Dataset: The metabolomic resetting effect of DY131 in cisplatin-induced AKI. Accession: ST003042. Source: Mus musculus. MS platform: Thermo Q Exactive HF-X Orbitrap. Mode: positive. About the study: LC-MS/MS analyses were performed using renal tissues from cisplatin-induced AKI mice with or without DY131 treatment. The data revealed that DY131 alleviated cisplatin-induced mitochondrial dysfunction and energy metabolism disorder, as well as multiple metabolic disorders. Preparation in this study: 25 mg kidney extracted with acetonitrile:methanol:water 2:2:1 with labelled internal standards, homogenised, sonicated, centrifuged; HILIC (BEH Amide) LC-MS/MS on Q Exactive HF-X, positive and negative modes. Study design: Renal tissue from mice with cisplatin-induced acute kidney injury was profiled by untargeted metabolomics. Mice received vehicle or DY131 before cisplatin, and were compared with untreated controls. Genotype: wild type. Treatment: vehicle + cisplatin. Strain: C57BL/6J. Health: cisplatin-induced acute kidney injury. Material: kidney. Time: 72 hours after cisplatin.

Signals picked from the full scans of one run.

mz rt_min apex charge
303.1 4.38 2.6e5 -
385.3 4.38 2.3e5 1
645.3 4.38 6.4e4 -
603.3 4.40 2.2e5 1
638.3 4.40 1.6e5 -
226.2 4.40 1.5e5 -
643.3 4.40 1.2e5 -
154.1 4.40 9.2e4 -
143.1 4.40 8.9e4 -
659.3 4.40 5.0e4 -
91.1 4.40 3.5e4 -
275.1 4.40 2.1e4 -
254.1 4.41 2.9e5 1
270.1 4.41 7.6e4 -
322.2 4.41 2.3e4 -
159.1 4.43 2.8e5 -
97.1 4.43 1.1e5 -
117.1 4.43 8.5e4 -
513.3 4.43 2.8e4 -
505.3 4.45 1.1e5 -
288.2 4.45 5.8e4 -
304.2 4.46 3.6e5 -
129.1 4.46 2.3e5 -
548.3 4.46 1.3e5 -
204.1 4.46 1.1e5 -
508.3 4.46 8.8e4 -
342.3 4.46 5.2e4 -
96.0 4.46 4.9e4 -
285.1 4.46 3.5e4 -
337.3 4.48 3.3e5 1
139.1 4.48 2.5e5 -
524.3 4.48 1.6e5 -
173.1 4.48 9.2e4 -
250.0 4.48 8.6e4 -
313.2 4.48 8.6e4 1
240.0 4.48 4.7e4 -
421.3 4.48 3.4e4 -
564.3 4.48 2.9e4 -
230.1 4.48 2.9e4 -
164.1 4.48 2.3e4 -
